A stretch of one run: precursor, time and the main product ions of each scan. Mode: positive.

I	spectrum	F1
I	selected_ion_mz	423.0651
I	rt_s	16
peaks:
185.0428|19
203.0530|50
204.0570|4
365.1063|100
366.1087|13

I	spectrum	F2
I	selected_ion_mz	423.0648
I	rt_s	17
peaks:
185.0427|18
203.0533|50
204.0564|3
365.1061|100
366.1093|13
367.1125|3

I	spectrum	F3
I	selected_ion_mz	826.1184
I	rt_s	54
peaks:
188.0711|26
189.0747|4
203.0533|12
205.0960|17
622.0288|100
623.0302|16
624.0287|3
644.0059|7

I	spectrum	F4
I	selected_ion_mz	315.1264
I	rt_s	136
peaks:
105.0338|4
116.0716|3
131.0006|2
144.0448|100
145.0483|4
149.0115|3
149.0596|22
158.0921|7
175.1203|16
201.0979|2
219.0197|3
259.1098|2

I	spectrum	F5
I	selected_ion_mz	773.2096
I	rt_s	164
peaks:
145.0513|4
287.0543|100
288.0605|14
449.1087|27
450.1146|10
611.1567|3
622.0264|3

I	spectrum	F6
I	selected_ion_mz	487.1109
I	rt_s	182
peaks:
127.0359|8
191.0387|12
201.0093|11
219.0177|25
237.0271|40
253.0344|7
255.0396|14
279.0375|8
287.0558|100
288.0597|20
291.0367|7
334.0594|7
361.0253|29
363.0642|20
379.0338|49
380.0303|7
381.0722|21
403.0314|29

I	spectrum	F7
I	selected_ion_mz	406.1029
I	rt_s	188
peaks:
119.0499|6
147.0472|9
175.0411|30
185.0432|11
192.0401|4
207.0657|100
208.0706|16
225.0776|15
230.1379|5
237.0290|4
247.0577|7
317.0558|4

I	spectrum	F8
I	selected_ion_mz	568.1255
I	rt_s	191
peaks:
135.0453|6
163.0397|100
164.0438|8
207.0655|8
219.0152|7
237.0257|11
261.0273|6
287.0535|23
303.0464|6
307.0795|6
325.0877|6
343.0151|9
361.0224|22
362.0297|7
379.0323|16
381.0622|13
403.0331|12
425.1049|7

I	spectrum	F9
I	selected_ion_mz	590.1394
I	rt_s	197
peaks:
175.0394|14
207.0659|100
208.0672|14
219.0183|9
237.0264|8
261.0293|5
287.0549|27
288.0585|7
351.1114|6
361.0232|20
362.0275|5
363.0608|11
369.1214|5
379.0333|26
381.0701|16
403.0326|14
443.0850|5
505.0732|7

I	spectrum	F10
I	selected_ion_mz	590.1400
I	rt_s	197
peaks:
127.0402|6
175.0394|20
207.0658|100
208.0694|15
219.0188|5
237.0311|14
287.0555|22
288.0613|5
351.1057|6
361.0247|20
363.0602|8
369.1190|7
379.0333|25
381.0740|22
403.0339|15
425.0824|6
487.0534|8
505.0649|5

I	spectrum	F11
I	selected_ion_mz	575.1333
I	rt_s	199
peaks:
127.0399|6
145.0277|9
177.0551|100
178.0573|11
219.0192|8
237.0307|5
287.0540|24
288.0588|7
339.1037|5
343.0131|7
361.0239|20
363.0577|12
379.0316|20
381.0727|14
395.0590|4
403.0350|17
487.0558|8
505.0618|9

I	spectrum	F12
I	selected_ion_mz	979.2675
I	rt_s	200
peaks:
127.0378|8
147.0458|3
177.0547|5
207.0644|100
208.0692|12
225.0775|3
287.0551|65
288.0549|7
289.0634|4
291.1004|4
339.1077|4
351.1071|29
352.1115|4
369.1166|53
370.1228|9
371.1256|3
449.1100|20
450.1150|8

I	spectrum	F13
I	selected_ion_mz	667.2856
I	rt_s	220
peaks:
110.0712|3
117.0622|3
130.0661|8
132.0790|9
145.0638|5
159.0917|34
170.0606|9
177.0564|4
187.0877|5
213.0923|4
216.1128|5
230.1147|26
231.1143|3
244.1116|4
331.1408|4
558.0251|3
622.0266|100
623.0326|15

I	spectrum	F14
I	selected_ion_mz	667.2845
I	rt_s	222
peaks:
70.0671|3
110.0693|3
132.0820|6
145.0611|4
159.0912|12
160.0964|3
170.0605|3
207.0639|3
216.1129|3
230.1153|14
355.1840|2
540.0045|3
622.0303|100
623.0325|14

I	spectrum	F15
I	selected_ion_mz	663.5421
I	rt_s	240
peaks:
86.0980|8
157.0947|5
159.0912|10
177.0561|12
185.0941|5
217.1209|5
298.1784|14
365.1942|5
445.2494|6
540.0032|7
622.0284|100
623.0376|13

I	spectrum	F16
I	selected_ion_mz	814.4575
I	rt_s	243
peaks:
194.1031|2
255.2103|5
435.2771|7
545.3489|8
546.3542|2
574.3748|22
575.3790|12
592.3842|22
593.3932|6
594.3813|3
634.3979|13
635.3972|5
652.4059|5
754.4382|83
755.4412|33
756.4462|8
796.4482|2
814.4587|100

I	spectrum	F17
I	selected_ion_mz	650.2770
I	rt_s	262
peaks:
253.2001|4
311.0846|5
333.0621|89
334.0622|18
335.0584|14
337.0518|6
337.1036|100
338.1059|20
339.1073|5
423.0847|4
543.1219|3
585.1340|7
650.2858|14

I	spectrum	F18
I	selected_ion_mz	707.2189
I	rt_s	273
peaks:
127.0393|5
145.0261|5
147.0432|4
175.0395|14
177.0555|31
178.0591|4
207.0277|4
207.0653|100
208.0684|9
277.2148|4
351.1060|8
369.1207|9
369.2671|3
370.1185|3
622.0256|3

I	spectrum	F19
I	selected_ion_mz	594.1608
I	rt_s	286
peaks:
315.0508|100
316.0543|15
317.0602|2
432.1093|31
433.1112|8
434.1158|2
477.0979|3
594.1552|3

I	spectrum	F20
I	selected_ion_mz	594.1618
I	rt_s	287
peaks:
315.0499|100
316.0208|2
316.0542|16
317.0535|2
432.1101|22
433.1111|8
477.1028|2
594.1589|2

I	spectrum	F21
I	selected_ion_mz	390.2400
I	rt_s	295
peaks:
114.0661|100
115.0702|7
137.0602|36
390.2408|33

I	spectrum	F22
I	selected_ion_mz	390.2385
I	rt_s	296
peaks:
114.0660|100
115.0689|3
125.1009|3
137.0594|24
294.2405|2
390.2386|15

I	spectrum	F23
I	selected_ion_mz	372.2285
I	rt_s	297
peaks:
137.0608|23
149.0259|5
248.1767|7
286.1131|6
344.2314|6
357.2073|13
372.2274|100

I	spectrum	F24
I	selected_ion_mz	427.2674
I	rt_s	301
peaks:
424.3212|15
425.2492|6
427.2654|100

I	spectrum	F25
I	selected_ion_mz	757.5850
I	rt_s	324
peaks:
184.0761|5
344.2575|3
361.2852|23
362.2795|5
363.2761|2
365.3175|8
379.2962|100
380.2997|25
381.3035|3
401.2789|3

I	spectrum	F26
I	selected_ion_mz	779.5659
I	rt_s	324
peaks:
401.2785|100
402.2816|23
403.2830|3
405.3079|12

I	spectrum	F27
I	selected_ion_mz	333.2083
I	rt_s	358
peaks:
86.0973|3
112.0743|3
135.0438|39
136.0462|5
138.0912|13
149.0597|15
153.1164|2
161.0584|3
288.1601|100
289.1628|18
290.1631|2
333.2036|2

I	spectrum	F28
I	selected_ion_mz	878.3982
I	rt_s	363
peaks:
308.1265|100
309.1298|19
310.1324|2
326.1368|13
327.1404|2
593.2620|2

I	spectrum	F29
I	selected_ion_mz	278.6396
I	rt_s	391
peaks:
86.0974|13
104.1075|54
112.9907|21
125.0002|38
131.0022|29
136.9310|24
139.0310|17
149.0131|22
154.9409|16
172.9531|23
180.9593|16
184.0741|100
190.9635|22
198.9681|26
216.9787|33
217.9857|10
228.9776|16
258.0392|11

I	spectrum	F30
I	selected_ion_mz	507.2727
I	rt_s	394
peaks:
81.0684|3
98.9854|13
104.1080|5
109.1007|4
121.1007|6
124.9998|4
133.1022|8
135.0447|3
135.1172|8
145.0997|3
155.0097|18
161.1321|4
173.0216|12
184.0742|34
247.0595|3
261.2212|6
335.2582|100
336.2625|25

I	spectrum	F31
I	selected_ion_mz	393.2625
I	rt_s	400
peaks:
391.2464|13
393.2621|100

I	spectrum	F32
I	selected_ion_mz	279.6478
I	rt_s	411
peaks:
86.0975|23
104.1082|51
105.0693|14
112.9910|22
124.9984|22
131.0010|62
133.0648|48
136.9312|23
149.0120|63
154.9410|18
167.0237|15
180.9590|33
184.0735|100
189.0519|19
190.9624|24
198.9709|33
216.9775|38
228.9796|17

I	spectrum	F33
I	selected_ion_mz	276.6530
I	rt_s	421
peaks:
93.0686|18
95.0869|20
104.1082|71
105.0710|29
125.0013|20
131.0018|28
139.0332|16
147.1175|15
149.0128|16
154.9425|32
167.0873|37
179.0830|19
180.9568|38
184.0749|100
189.0549|15
198.9671|32
216.9768|29
228.9786|38

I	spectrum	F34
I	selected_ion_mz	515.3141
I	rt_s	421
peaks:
86.0974|5
104.1075|43
105.1105|2
146.9824|15
184.0744|6
198.9683|3
240.0994|3
313.2738|23
314.2773|3
449.1995|3
459.2489|100
460.2528|15
478.2620|3
478.3289|12
479.3344|3
485.7773|5
486.2781|3
515.3155|7

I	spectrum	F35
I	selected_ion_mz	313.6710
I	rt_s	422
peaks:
86.0997|10
104.1071|39
112.9907|19
124.9979|9
131.0016|26
139.0315|19
149.0126|33
149.0585|32
154.9403|9
180.9562|21
184.0739|100
190.9661|16
198.9676|24
210.9706|10
216.9774|27
228.9785|13
254.9983|8
258.0359|13

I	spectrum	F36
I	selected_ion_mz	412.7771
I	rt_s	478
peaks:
86.0969|6
125.0012|7
163.0174|13
172.9515|4
181.0298|6
184.0740|12
319.1968|14
337.2061|100
338.2127|13
339.2179|17
341.2311|9
355.2157|17
356.2258|5
357.2266|4
359.2449|10

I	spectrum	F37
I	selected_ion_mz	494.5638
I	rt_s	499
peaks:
242.2828|3
251.0457|5
307.1118|8
363.1706|11
419.2405|3
441.2119|8
494.5673|100

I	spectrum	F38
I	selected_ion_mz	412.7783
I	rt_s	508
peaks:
86.0965|6
124.9996|12
163.0148|12
319.1982|9
320.1962|5
331.2165|12
337.2055|100
338.2082|17
339.2159|13
341.2450|6
355.2227|10
359.2425|11

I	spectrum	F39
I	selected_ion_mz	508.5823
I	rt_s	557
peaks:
282.3094|4
508.5819|100

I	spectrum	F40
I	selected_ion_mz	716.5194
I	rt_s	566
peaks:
95.0856|4
137.1338|4
184.0748|10
239.2378|7
306.2802|6
308.2935|5
337.2724|6
575.3973|4
575.5037|100
576.5074|49
577.5163|15
578.5226|6
704.2646|4

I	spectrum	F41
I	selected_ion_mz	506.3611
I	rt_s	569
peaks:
506.3636|100
506.5609|83

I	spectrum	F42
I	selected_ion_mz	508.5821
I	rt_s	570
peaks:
184.0740|3
254.2854|6
492.5489|3
506.3473|3
506.5765|4
508.5831|100

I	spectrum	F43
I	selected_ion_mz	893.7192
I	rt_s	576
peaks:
146.9871|2
184.0734|2
261.2296|2
262.2234|3
319.2214|4
502.3273|2
575.5042|3
576.5062|3
598.4893|3
613.4886|3
629.5528|3
630.5500|10
631.5553|2
637.4898|5
638.4883|2
808.5907|3
809.5848|2
893.7220|100

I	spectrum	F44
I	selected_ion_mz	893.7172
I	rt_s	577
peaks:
107.0846|2
184.0737|4
261.2186|3
262.2295|2
319.2249|6
502.3311|2
575.5004|3
577.5112|3
597.4996|3
598.4901|3
613.4686|2
614.4669|2
629.5555|4
630.5535|13
631.5640|4
637.4840|5
638.4799|2
893.7212|100

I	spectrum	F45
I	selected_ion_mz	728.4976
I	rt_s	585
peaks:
184.0728|36
337.1060|18
338.0949|5
362.2734|4
589.5574|6
590.5735|5
728.4949|100

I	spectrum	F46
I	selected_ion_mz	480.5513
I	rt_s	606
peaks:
478.5421|4
480.5496|100

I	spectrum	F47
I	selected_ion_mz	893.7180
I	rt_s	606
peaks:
261.2212|3
301.2063|2
319.2308|4
574.4918|2
575.5038|3
576.5095|3
578.5139|2
597.4869|4
598.4896|2
613.4866|3
630.5538|3
637.4827|3
638.4873|2
853.7308|3
854.7315|2
855.7305|2
891.7107|2
893.7217|100

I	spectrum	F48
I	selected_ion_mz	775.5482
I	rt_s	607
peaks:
117.0919|14
157.1028|5
175.1335|6
184.0738|100
186.1284|5
195.0019|15
233.1731|6
313.1956|5
341.3107|5
447.2934|17
505.3370|7
603.5400|6
621.4221|8
631.5688|58
632.5678|29
679.4540|10
737.5012|5
772.5211|6

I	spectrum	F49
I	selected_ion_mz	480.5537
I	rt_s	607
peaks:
203.0522|4
254.2852|4
464.5214|6
478.5357|7
480.5503|100

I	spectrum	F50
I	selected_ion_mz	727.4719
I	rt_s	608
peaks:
148.9951|6
184.0707|8
203.1322|6
337.2697|12
551.5068|6
552.5021|15
704.4650|9
704.9728|8
724.4957|5
727.4708|100

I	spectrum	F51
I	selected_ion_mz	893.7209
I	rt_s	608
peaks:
243.2126|1
254.0188|1
319.2268|5
573.4858|2
574.4839|2
575.5096|5
576.5084|2
597.4893|4
598.4952|2
599.4963|2
613.4772|3
629.5506|2
630.5567|2
637.4818|3
638.4847|2
723.4940|2
891.7130|2
893.7211|100

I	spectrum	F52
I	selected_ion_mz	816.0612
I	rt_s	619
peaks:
175.1343|3
184.0736|100
185.0747|7
186.1234|2
337.1072|2
389.2520|3
447.2932|3
505.3318|3
621.4177|3
679.4713|2
737.4928|3
812.6150|8
813.6187|9
814.5568|10
816.0614|75

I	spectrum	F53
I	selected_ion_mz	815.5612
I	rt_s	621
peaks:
117.0920|2
125.0016|3
184.0743|100
185.0768|6
186.1238|3
389.2500|3
447.2957|3
563.3799|3
812.6158|9
813.6218|6
813.6926|2
815.5574|72

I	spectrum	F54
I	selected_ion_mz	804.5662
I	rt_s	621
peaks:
115.0751|6
117.0922|13
146.9820|26
184.0739|100
186.1266|8
389.2488|10
447.2953|8
503.3168|8
505.3361|11
603.5394|9
621.4166|6
621.4890|8
625.5156|12
737.5012|6
749.5086|19
750.5180|8
801.6786|5
804.5592|8

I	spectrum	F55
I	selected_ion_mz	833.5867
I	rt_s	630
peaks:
115.0775|5
117.0898|12
157.1039|4
157.1231|4
175.1335|5
184.0743|100
185.0762|5
233.1726|7
313.1980|4
389.2531|10
445.2820|5
447.2954|9
505.3368|9
563.3723|7
621.4205|8
679.4608|7
737.5045|6
795.5508|7

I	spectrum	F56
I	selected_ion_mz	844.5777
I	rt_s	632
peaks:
117.0912|7
157.1147|1
184.0750|1
186.1225|2
215.1469|3
233.1730|2
331.2150|2
389.2560|2
447.2944|2
505.3394|3
563.3698|3
621.4210|5
622.4234|2
679.4730|3
680.4680|1
737.5020|4
795.5430|4
844.5800|100

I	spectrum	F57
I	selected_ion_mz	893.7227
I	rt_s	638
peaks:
152.0700|2
243.2088|2
261.2239|2
319.2282|6
574.4936|2
575.5075|3
576.5070|1
597.4838|5
598.4930|4
613.4833|6
614.4847|2
637.4771|5
814.5266|3
815.0376|2
853.7189|2
854.7278|2
891.7073|2
893.7193|100

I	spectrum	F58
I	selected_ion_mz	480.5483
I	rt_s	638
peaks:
258.2708|4
270.3140|3
478.5341|6
480.5502|100

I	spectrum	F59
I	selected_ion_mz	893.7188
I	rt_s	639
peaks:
261.2249|2
313.2736|2
319.2265|5
575.5002|3
576.5100|2
597.4883|5
598.4948|3
613.4911|2
614.4866|2
615.4948|2
637.4805|6
638.4846|2
814.5400|1
853.7134|2
854.7252|2
889.7390|2
891.7027|3
893.7202|100

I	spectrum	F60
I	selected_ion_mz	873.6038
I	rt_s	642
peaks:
157.1079|3
186.1255|7
273.1840|3
389.2595|4
447.2929|4
505.3457|4
563.3743|6
593.2768|5
594.2812|4
621.4222|3
679.4608|4
737.5016|6
795.5455|4
853.5725|3
869.5562|4
870.5690|8
871.5652|5
873.6015|100

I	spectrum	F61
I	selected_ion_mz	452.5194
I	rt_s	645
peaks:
187.0384|12
228.2710|3
242.2848|4
452.5191|100

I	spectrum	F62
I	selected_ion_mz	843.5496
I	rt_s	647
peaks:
417.2482|4
475.2891|3
533.3340|3
547.4738|3
591.3802|5
649.4117|7
707.4479|4
820.5602|4
823.5335|3
841.0709|3
843.5546|100

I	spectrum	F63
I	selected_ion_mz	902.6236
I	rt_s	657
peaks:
117.0869|3
157.1186|3
175.1337|2
186.1207|3
215.1453|4
244.1658|2
264.1823|3
313.2021|2
447.2943|2
505.3322|3
563.3815|4
603.5214|2
621.4213|6
679.4564|4
680.4595|3
795.5402|4
853.6061|2
902.6203|100

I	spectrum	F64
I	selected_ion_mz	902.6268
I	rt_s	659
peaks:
87.0444|2
99.0787|4
117.0920|5
175.1363|4
186.1255|5
331.2157|3
389.2545|5
447.2916|3
505.3340|3
563.3768|4
603.5391|3
621.4211|4
679.4589|4
737.5100|5
795.5433|3
796.5534|2
900.1638|2
902.6208|100

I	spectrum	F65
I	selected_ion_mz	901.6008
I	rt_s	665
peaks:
157.1246|4
200.1218|5
229.1409|4
417.2473|4
475.2884|6
533.3408|6
591.3737|7
603.5302|5
649.4119|6
650.4194|5
707.4614|5
765.4999|5
823.5332|5
878.6043|4
881.5834|6
899.1280|6
899.6205|8
901.5956|100

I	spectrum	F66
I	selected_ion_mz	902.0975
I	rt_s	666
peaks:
87.0447|8
99.0805|2
157.1275|2
200.1176|2
417.2430|6
475.2852|3
533.3240|4
591.3804|6
603.5326|2
649.4186|5
650.4141|2
707.4548|3
708.4653|3
765.4930|3
899.1195|2
899.6229|6
900.1183|2
902.0980|100

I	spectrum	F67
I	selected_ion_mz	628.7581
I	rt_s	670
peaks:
496.8346|4
505.3401|6
628.7579|100

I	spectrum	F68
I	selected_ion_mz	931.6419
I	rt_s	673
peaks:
233.1723|3
273.1923|3
389.2546|3
447.2912|4
505.3408|2
563.3844|3
577.5132|2
603.5328|8
604.5377|5
621.4209|3
679.4475|2
680.4587|3
737.4953|3
738.5081|3
765.5045|2
795.5488|2
928.1675|2
931.6429|100

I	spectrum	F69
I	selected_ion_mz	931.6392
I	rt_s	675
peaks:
117.0922|3
157.1232|6
447.2969|3
475.2852|3
533.3281|4
563.3757|3
577.5142|3
591.3705|4
603.5339|10
604.5397|4
621.4250|4
679.4615|3
707.4542|4
737.5014|3
766.4982|5
823.5392|3
929.1356|5
931.6333|100

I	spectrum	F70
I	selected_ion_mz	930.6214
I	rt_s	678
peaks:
99.0811|5
117.0946|3
157.1270|3
417.2472|4
475.2935|5
533.3282|3
591.3754|5
592.3761|4
603.5333|8
707.4577|4
765.5026|4
766.5035|3
823.5427|5
824.5485|4
881.5773|4
928.1400|5
928.6399|5
930.6187|100

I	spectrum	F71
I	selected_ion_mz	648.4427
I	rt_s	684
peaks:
389.2508|4
447.2983|8
505.3355|5
554.4005|4
648.4393|100

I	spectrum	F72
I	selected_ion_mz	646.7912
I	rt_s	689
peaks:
264.2691|68
380.2423|100
467.2889|62
505.3354|48
632.0983|63

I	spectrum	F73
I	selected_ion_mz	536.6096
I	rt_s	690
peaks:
282.2783|9
300.3107|4
534.5997|7
536.6142|100

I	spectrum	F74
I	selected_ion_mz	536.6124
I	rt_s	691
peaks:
270.3116|5
282.2819|11
533.3669|4
534.5730|6
536.6125|100

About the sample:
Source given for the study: food metagenome
Instrument: maXis
Method: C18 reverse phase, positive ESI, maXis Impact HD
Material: food
Extract: ethanol-water
Data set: GFOP - Food - Plate1-26;28
Repository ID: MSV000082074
